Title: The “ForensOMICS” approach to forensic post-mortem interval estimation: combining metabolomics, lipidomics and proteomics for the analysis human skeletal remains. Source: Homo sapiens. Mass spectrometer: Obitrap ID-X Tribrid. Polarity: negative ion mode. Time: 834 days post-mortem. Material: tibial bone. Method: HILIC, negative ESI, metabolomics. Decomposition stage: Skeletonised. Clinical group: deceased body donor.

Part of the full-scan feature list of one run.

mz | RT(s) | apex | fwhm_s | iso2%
526.208 | 99 | 1.5e5 | 3 | -
471.219 | 99 | 1.4e5 | 4 | -
667.339 | 99 | 1.4e5 | 4 | -
527.245 | 99 | 1.4e5 | 5 | -
540.278 | 99 | 1.4e5 | 7 | -
539.245 | 99 | 1.3e5 | 6 | -
564.276 | 99 | 1.3e5 | 4 | -
679.340 | 99 | 1.3e5 | 7 | -
784.363 | 99 | 1.3e5 | 7 | -
695.334 | 99 | 1.2e5 | 3 | -
444.208 | 99 | 1.2e5 | 8 | -
580.272 | 99 | 1.2e5 | 7 | -
625.294 | 99 | 1.2e5 | 5 | -
738.378 | 99 | 1.1e5 | 10 | -
764.354 | 99 | 1.1e5 | 4 | -
556.272 | 99 | 1.1e5 | 7 | -
428.176 | 99 | 1.1e5 | 5 | -
507.219 | 99 | 1.1e5 | 3 | -
641.326 | 99 | 1.1e5 | 5 | -
441.209 | 99 | 1.1e5 | 4 | -
567.237 | 99 | 1.0e5 | 2 | -
470.186 | 99 | 1.0e5 | 4 | -
606.286 | 99 | 1.0e5 | 5 | -
469.153 | 99 | 1.0e5 | 2 | -
542.258 | 99 | 1.0e5 | 7 | -
665.290 | 99 | 1.0e5 | 6 | -
851.425 | 99 | 1.0e5 | 4 | -
440.176 | 99 | 1.0e5 | 4 | -
525.229 | 99 | 1.0e5 | 7 | -
649.329 | 99 | 9.8e4 | 8 | -
510.179 | 99 | 9.6e4 | 4 | -
398.166 | 99 | 9.5e4 | 5 | -
665.326 | 99 | 9.4e4 | 7 | -
663.345 | 99 | 9.4e4 | 4 | -
655.340 | 99 | 9.4e4 | 7 | -
529.261 | 99 | 9.1e4 | 6 | -
653.289 | 99 | 9.1e4 | 4 | -
622.355 | 99 | 9.0e4 | 7 | -
501.230 | 99 | 8.5e4 | 6 | -
535.249 | 99 | 8.2e4 | 3 | -
511.214 | 99 | 8.1e4 | 2 | -
627.310 | 99 | 8.0e4 | 7 | -
399.149 | 99 | 7.4e4 | 4 | -
485.198 | 99 | 7.3e4 | 6 | -
427.143 | 99 | 7.2e4 | 4 | -
909.447 | 99 | 7.1e4 | 4 | -
809.416 | 99 | 6.9e4 | 4 | -
649.295 | 99 | 6.9e4 | 2 | -
640.291 | 99 | 6.8e4 | 7 | -
707.335 | 99 | 6.7e4 | 7 | -
708.366 | 99 | 6.3e4 | 5 | -
436.181 | 99 | 6.2e4 | 6 | -
485.235 | 100 | 1.6e5 | 5 | -
455.225 | 100 | 1.5e5 | 6 | -
410.166 | 100 | 1.5e5 | 6 | -
368.155 | 100 | 1.5e5 | 4 | -
554.292 | 100 | 1.4e5 | 8 | -
570.287 | 100 | 1.3e5 | 5 | -
552.277 | 100 | 1.3e5 | 6 | -
596.302 | 100 | 1.2e5 | 9 | -
439.229 | 100 | 1.2e5 | 7 | -
592.271 | 100 | 1.1e5 | 4 | -
499.214 | 100 | 1.1e5 | 5 | -
555.238 | 100 | 1.0e5 | 3 | -
608.303 | 100 | 9.8e4 | 6 | -
501.266 | 100 | 9.3e4 | 11 | -
552.240 | 100 | 8.7e4 | 7 | -
482.184 | 100 | 8.6e4 | 2 | -
711.365 | 100 | 8.5e4 | 5 | -
697.349 | 100 | 8.4e4 | 5 | -
649.125 | 100 | 6.3e4 | 4 | -
551.244 | 100 | 5.6e4 | 4 | -
596.372 | 100 | 5.4e4 | 3 | -
455.189 | 100 | 4.5e4 | 5 | -
470.223 | 100 | 1.7e5 | 7 | -
681.355 | 100 | 1.7e5 | 4 | -
605.108 | 100 | 1.5e5 | 4 | -
547.250 | 100 | 1.4e5 | 7 | -
394.171 | 100 | 1.4e5 | 6 | -
495.219 | 100 | 1.3e5 | 5 | -
594.286 | 100 | 1.3e5 | 7 | -
354.176 | 100 | 1.3e5 | 6 | -
400.182 | 100 | 1.3e5 | 5 | -
417.197 | 100 | 1.3e5 | 4 | -
584.303 | 100 | 1.3e5 | 4 | -
541.261 | 100 | 1.3e5 | 6 | -
408.187 | 100 | 1.2e5 | 7 | -
598.281 | 100 | 1.2e5 | 5 | -
625.448 | 100 | 1.2e5 | 4 | -
479.261 | 100 | 1.2e5 | 5 | -
454.192 | 100 | 1.2e5 | 8 | -
436.218 | 100 | 1.1e5 | 6 | -
356.192 | 100 | 1.1e5 | 5 | -
608.257 | 100 | 1.1e5 | 4 | -
430.192 | 100 | 1.1e5 | 4 | -
537.265 | 100 | 1.1e5 | 6 | -
385.170 | 100 | 1.0e5 | 9 | -
453.208 | 100 | 1.0e5 | 7 | -
352.161 | 100 | 1.0e5 | 2 | -
586.319 | 100 | 9.9e4 | 3 | -
481.203 | 100 | 9.8e4 | 4 | -
366.176 | 100 | 9.6e4 | 6 | -
694.351 | 100 | 9.5e4 | 7 | -
427.230 | 100 | 9.4e4 | 7 | -
450.197 | 100 | 9.4e4 | 5 | -
357.140 | 100 | 9.2e4 | 6 | -
413.164 | 100 | 9.1e4 | 5 | -
652.329 | 100 | 8.0e4 | 6 | -
484.202 | 100 | 8.0e4 | 5 | -
606.323 | 100 | 7.8e4 | 14 | -
651.309 | 100 | 7.7e4 | 8 | -
545.235 | 100 | 7.7e4 | 6 | -
622.318 | 100 | 7.3e4 | 11 | -
372.187 | 100 | 7.3e4 | 5 | -
424.964 | 100 | 7.1e4 | 4 | -
700.313 | 100 | 6.9e4 | 5 | -
476.213 | 100 | 6.6e4 | 6 | -
459.183 | 100 | 6.3e4 | 5 | -
406.147 | 100 | 6.2e4 | 5 | -
550.264 | 100 | 6.0e4 | 4 | -
572.266 | 100 | 5.9e4 | 4 | -
576.274 | 100 | 5.4e4 | 4 | -
629.325 | 100 | 4.9e4 | 5 | -
539.281 | 101 | 1.6e5 | 6 | -
442.192 | 101 | 1.5e5 | 5 | -
483.255 | 101 | 1.5e5 | 7 | -
468.207 | 101 | 1.4e5 | 4 | -
484.239 | 101 | 1.3e5 | 6 | -
458.223 | 101 | 1.2e5 | 6 | -
640.329 | 101 | 1.2e5 | 9 | -
487.250 | 101 | 1.2e5 | 6 | -
507.255 | 101 | 1.1e5 | 4 | -
683.371 | 101 | 1.1e5 | 7 | -
437.214 | 101 | 1.0e5 | 8 | -
451.229 | 101 | 8.9e4 | 8 | -
610.282 | 101 | 8.8e4 | 4 | -
354.126 | 101 | 8.7e4 | 4 | -
521.271 | 101 | 8.7e4 | 8 | -
500.234 | 101 | 8.6e4 | 7 | -
415.181 | 101 | 8.2e4 | 6 | -
486.218 | 101 | 8.0e4 | 6 | -
397.170 | 101 | 7.8e4 | 6 | -
353.229 | 101 | 7.3e4 | 7 | -
352.197 | 101 | 6.7e4 | 6 | -
474.218 | 101 | 6.7e4 | 2 | -
467.262 | 101 | 6.3e4 | 14 | -
622.280 | 101 | 6.2e4 | 2 | -
423.235 | 101 | 5.9e4 | 7 | -
475.211 | 101 | 5.8e4 | 6 | -
566.292 | 101 | 1.6e5 | 7 | -
555.276 | 101 | 1.6e5 | 5 | -
380.975 | 101 | 1.5e5 | 4 | -
623.315 | 101 | 1.4e5 | 8 | -
543.276 | 101 | 1.3e5 | 8 | -
557.291 | 101 | 1.2e5 | 6 | -
424.181 | 101 | 1.1e5 | 8 | -
709.352 | 101 | 1.1e5 | 7 | -
624.297 | 101 | 1.1e5 | 5 | -
634.318 | 101 | 1.0e5 | 5 | -
572.302 | 101 | 9.8e4 | 7 | -
592.309 | 101 | 9.5e4 | 8 | -
371.155 | 101 | 9.3e4 | 5 | -
383.155 | 101 | 8.9e4 | 5 | -
402.197 | 101 | 7.9e4 | 5 | -
400.218 | 101 | 7.6e4 | 6 | -
529.297 | 101 | 7.1e4 | 6 | -
433.167 | 101 | 7.0e4 | 6 | -
669.355 | 101 | 6.8e4 | 7 | -
533.234 | 101 | 6.2e4 | 5 | -
361.150 | 102 | 1.7e5 | 4 | -
396.223 | 102 | 1.3e5 | 6 | -
515.281 | 102 | 1.3e5 | 6 | -
458.260 | 102 | 1.2e5 | 6 | -
430.228 | 102 | 1.2e5 | 5 | -
416.213 | 102 | 1.2e5 | 7 | -
534.316 | 102 | 1.1e5 | 4 | -
580.307 | 102 | 1.0e5 | 9 | -
624.334 | 102 | 1.0e5 | 6 | -
651.345 | 102 | 9.5e4 | 8 | -
447.221 | 102 | 8.7e4 | 8 | -
555.313 | 102 | 8.6e4 | 12 | -
473.235 | 102 | 8.5e4 | 6 | -
642.344 | 102 | 8.3e4 | 5 | -
455.260 | 102 | 7.1e4 | 4 | -
551.281 | 102 | 6.4e4 | 10 | -
505.242 | 102 | 5.7e4 | 2 | -
458.204 | 102 | 5.7e4 | 6 | -
502.229 | 102 | 5.5e4 | 4 | -
452.213 | 102 | 1.7e5 | 6 | -
382.208 | 102 | 1.6e5 | 7 | -
367.160 | 102 | 1.5e5 | 8 | -
370.207 | 102 | 1.5e5 | 8 | -
506.987 | 102 | 1.4e5 | 4 | -
472.239 | 102 | 1.3e5 | 8 | -
569.291 | 102 | 1.2e5 | 6 | -
399.186 | 102 | 1.2e5 | 8 | -
422.202 | 102 | 1.2e5 | 6 | -
511.286 | 102 | 1.1e5 | 8 | -
387.186 | 102 | 1.1e5 | 7 | -
381.176 | 102 | 1.1e5 | 11 | -
395.191 | 102 | 1.1e5 | 5 | -
390.161 | 102 | 1.0e5 | 5 | -
445.206 | 102 | 1.0e5 | 7 | -
665.360 | 102 | 1.0e5 | 10 | -
549.265 | 102 | 9.7e4 | 6 | -
472.219 | 102 | 8.7e4 | 9 | -
496.238 | 102 | 8.3e4 | 8 | -
448.218 | 102 | 8.3e4 | 7 | -
519.254 | 102 | 8.2e4 | 6 | -
709.386 | 102 | 8.0e4 | 5 | -
469.276 | 102 | 8.0e4 | 6 | -
408.223 | 102 | 7.6e4 | 9 | -
388.218 | 102 | 7.3e4 | 11 | -
358.160 | 102 | 7.2e4 | 4 | -
427.217 | 102 | 7.2e4 | 10 | -
481.276 | 102 | 7.2e4 | 3 | -
392.974 | 102 | 7.1e4 | 6 | -
485.271 | 102 | 6.9e4 | 5 | -
480.244 | 102 | 6.9e4 | 8 | -
639.343 | 102 | 6.7e4 | 13 | -
379.196 | 102 | 6.6e4 | 6 | -
375.165 | 102 | 6.5e4 | 5 | -
368.228 | 102 | 5.4e4 | 9 | -
395.204 | 102 | 5.0e4 | 7 | -
468.244 | 103 | 1.2e5 | 10 | -
553.297 | 103 | 1.1e5 | 6 | -
380.192 | 103 | 1.0e5 | 6 | -
466.228 | 103 | 1.0e5 | 6 | -
486.255 | 103 | 1.0e5 | 6 | -
523.286 | 103 | 9.7e4 | 11 | -
450.233 | 103 | 9.7e4 | 5 | -
471.256 | 103 | 8.9e4 | 5 | -
522.982 | 103 | 7.9e4 | 5 | -
465.245 | 103 | 7.1e4 | 6 | -
403.218 | 103 | 4.8e4 | 9 | -
397.207 | 104 | 1.5e5 | 9 | -
444.244 | 104 | 1.5e5 | 5 | -
401.202 | 104 | 1.2e5 | 5 | -
414.234 | 104 | 1.1e5 | 8 | -
803.067 | 104 | 9.5e4 | 5 | -
413.201 | 104 | 8.8e4 | 5 | -
384.223 | 104 | 8.7e4 | 5 | -
410.238 | 104 | 8.5e4 | 8 | -
492.244 | 104 | 8.1e4 | 4 | -
493.276 | 104 | 7.7e4 | 9 | -
537.302 | 104 | 7.4e4 | 9 | -
411.222 | 104 | 7.2e4 | 3 | -
543.313 | 104 | 7.0e4 | 7 | -
556.309 | 104 | 6.8e4 | 6 | -
475.269 | 104 | 6.6e4 | 7 | -
535.018 | 104 | 6.4e4 | 6 | -
377.158 | 104 | 6.1e4 | 5 | -
363.178 | 104 | 6.0e4 | 4 | -
648.332 | 104 | 4.6e4 | 5 | -
407.190 | 104 | 4.6e4 | 4 | -
416.249 | 104 | 3.8e4 | 4 | -
426.233 | 104 | 1.6e5 | 9 | -
383.191 | 104 | 1.6e5 | 9 | -
373.207 | 104 | 1.6e5 | 9 | -
503.190 | 104 | 1.4e5 | 7 | -
359.192 | 104 | 1.4e5 | 8 | -
562.954 | 104 | 1.4e5 | 5 | -
440.249 | 104 | 1.3e5 | 9 | -
438.233 | 104 | 1.1e5 | 8 | -
398.239 | 104 | 9.1e4 | 6 | -
365.181 | 104 | 7.3e4 | 8 | -
387.223 | 104 | 7.1e4 | 9 | -
653.360 | 104 | 6.9e4 | 8 | -
426.270 | 104 | 6.4e4 | 7 | -
419.190 | 104 | 6.4e4 | 5 | -
375.272 | 104 | 6.2e4 | 10 | -
378.176 | 104 | 5.6e4 | 8 | -
506.260 | 104 | 5.4e4 | 7 | -
433.207 | 104 | 4.9e4 | 8 | -
357.243 | 104 | 3.8e4 | 5 | -
470.260 | 105 | 1.6e5 | 8 | -
367.197 | 105 | 1.1e5 | 11 | -
484.276 | 105 | 7.1e4 | 5 | -
394.207 | 105 | 6.9e4 | 7 | -
594.323 | 105 | 6.6e4 | 10 | -
628.365 | 105 | 5.6e4 | 6 | -
374.191 | 105 | 3.1e4 | 9 | -
369.212 | 105 | 1.6e5 | 9 | -
454.265 | 105 | 1.0e5 | 9 | -
452.249 | 105 | 9.7e4 | 8 | -
415.217 | 105 | 7.7e4 | 6 | -
412.254 | 105 | 7.1e4 | 7 | -
512.270 | 105 | 5.6e4 | 6 | -
371.278 | 105 | 4.3e4 | 8 | -
464.249 | 105 | 3.6e4 | 7 | -
385.207 | 106 | 1.2e5 | 9 | -
399.222 | 106 | 1.2e5 | 9 | -
472.275 | 106 | 9.3e4 | 7 | -
401.238 | 106 | 8.1e4 | 6 | -
445.185 | 106 | 6.0e4 | 7 | -
431.228 | 106 | 5.9e4 | 9 | -
402.233 | 106 | 5.8e4 | 2 | -
391.196 | 106 | 5.1e4 | 9 | -
504.194 | 106 | 4.7e4 | 6 | -
420.281 | 107 | 9.2e4 | 10 | -
430.265 | 107 | 6.6e4 | 9 | -
549.195 | 107 | 5.7e4 | 7 | -
527.317 | 107 | 5.7e4 | 9 | -
534.204 | 107 | 5.5e4 | 6 | -
371.228 | 107 | 5.1e4 | 7 | -
377.217 | 107 | 4.2e4 | 4 | -
398.275 | 107 | 5.1e4 | 7 | -
381.224 | 107 | 4.7e4 | 8 | -
358.197 | 107 | 3.3e4 | 8 | -
564.243 | 108 | 8.6e4 | 5 | -
443.249 | 108 | 7.1e4 | 8 | -
475.194 | 108 | 5.6e4 | 8 | -
480.280 | 108 | 4.8e4 | 9 | -
607.455 | 108 | 4.7e4 | 30 | -
379.209 | 108 | 3.9e4 | 3 | -
554.324 | 108 | 3.8e4 | 6 | -
491.190 | 108 | 3.2e4 | 5 | -
383.264 | 108 | 3.2e4 | 7 | -
383.228 | 108 | 1.3e5 | 6 | -
369.249 | 108 | 1.2e5 | 6 | -
444.280 | 108 | 1.1e5 | 7 | -
463.325 | 108 | 1.1e5 | 12 | -
381.212 | 108 | 9.9e4 | 9 | -
427.254 | 108 | 8.1e4 | 6 | -
411.259 | 108 | 6.8e4 | 5 | -
558.999 | 108 | 6.2e4 | 6 | -
396.259 | 108 | 5.1e4 | 5 | -
434.251 | 108 | 5.1e4 | 5 | -
358.991 | 108 | 5.0e4 | 9 | -
493.317 | 108 | 4.9e4 | 10 | -
372.212 | 108 | 3.4e4 | 5 | -
576.970 | 108 | 3.2e4 | 4 | -
415.254 | 109 | 1.4e5 | 7 | -
433.126 | 109 | 1.3e5 | 9 | -
559.022 | 109 | 1.0e5 | 6 | -
565.333 | 109 | 9.0e4 | 8 | -
596.334 | 109 | 8.9e4 | 8 | -
446.904 | 109 | 8.4e4 | 8 | -
500.307 | 109 | 7.7e4 | 7 | -
367.233 | 109 | 7.6e4 | 6 | -
610.351 | 109 | 7.4e4 | 6 | -
498.291 | 109 | 6.9e4 | 9 | -
552.310 | 109 | 6.2e4 | 6 | -
468.281 | 109 | 5.6e4 | 6 | -
568.340 | 109 | 5.5e4 | 7 | -
757.526 | 109 | 4.8e4 | 6 | -
582.356 | 109 | 4.6e4 | 6 | -
792.857 | 109 | 4.6e4 | 6 | -
562.263 | 109 | 4.4e4 | 7 | -
454.301 | 109 | 4.4e4 | 6 | -
457.264 | 109 | 4.2e4 | 6 | -
622.352 | 109 | 4.2e4 | 4 | -
510.286 | 109 | 4.2e4 | 11 | -
612.951 | 109 | 4.2e4 | 5 | -
356.217 | 109 | 3.6e4 | 5 | -
670.381 | 109 | 3.2e4 | 7 | -
397.243 | 110 | 1.3e5 | 8 | -
501.113 | 110 | 1.1e5 | 6 | -
378.916 | 110 | 1.1e5 | 12 | -
395.228 | 110 | 9.1e4 | 6 | -
472.312 | 110 | 9.1e4 | 6 | -
413.238 | 110 | 8.0e4 | 7 | -
672.856 | 110 | 7.9e4 | 8 | -
719.090 | 110 | 7.7e4 | 6 | -
442.265 | 110 | 7.3e4 | 8 | -
443.285 | 110 | 6.6e4 | 7 | -
569.100 | 110 | 5.9e4 | 7 | -
442.892 | 110 | 5.1e4 | 8 | -
637.087 | 110 | 3.9e4 | 5 | -
473.291 | 110 | 3.2e4 | 7 | -
507.259 | 110 | 1.6e5 | 8 | -
487.001 | 110 | 1.1e5 | 7 | -
660.262 | 110 | 7.4e4 | 6 | -
354.202 | 110 | 7.0e4 | 7 | -
395.128 | 110 | 6.0e4 | 6 | -
429.269 | 110 | 5.9e4 | 5 | -
531.103 | 110 | 5.4e4 | 5 | -
377.002 | 110 | 5.2e4 | 9 | -
582.877 | 110 | 5.1e4 | 10 | -
585.359 | 110 | 5.0e4 | 7 | -
535.363 | 110 | 4.6e4 | 10 | -
623.342 | 110 | 4.2e4 | 5 | -
413.157 | 110 | 4.1e4 | 6 | -
596.372 | 110 | 4.1e4 | 3 | -
583.116 | 111 | 1.6e5 | 6 | -
604.869 | 111 | 1.1e5 | 8 | -
651.103 | 111 | 1.0e5 | 6 | -
383.240 | 111 | 9.4e4 | 7 | -
669.380 | 111 | 7.6e4 | 7 | -
514.891 | 111 | 7.2e4 | 12 | -
385.243 | 111 | 6.7e4 | 6 | -
724.869 | 111 | 6.4e4 | 9 | -
455.248 | 111 | 5.7e4 | 19 | -
373.244 | 111 | 4.2e4 | 6 | -
521.911 | 111 | 3.9e4 | 5 | -
397.280 | 111 | 3.5e4 | 6 | -
357.012 | 111 | 3.0e4 | 15 | -
536.882 | 111 | 1.3e5 | 8 | -
400.907 | 111 | 1.3e5 | 7 | -
656.882 | 111 | 1.1e5 | 8 | -
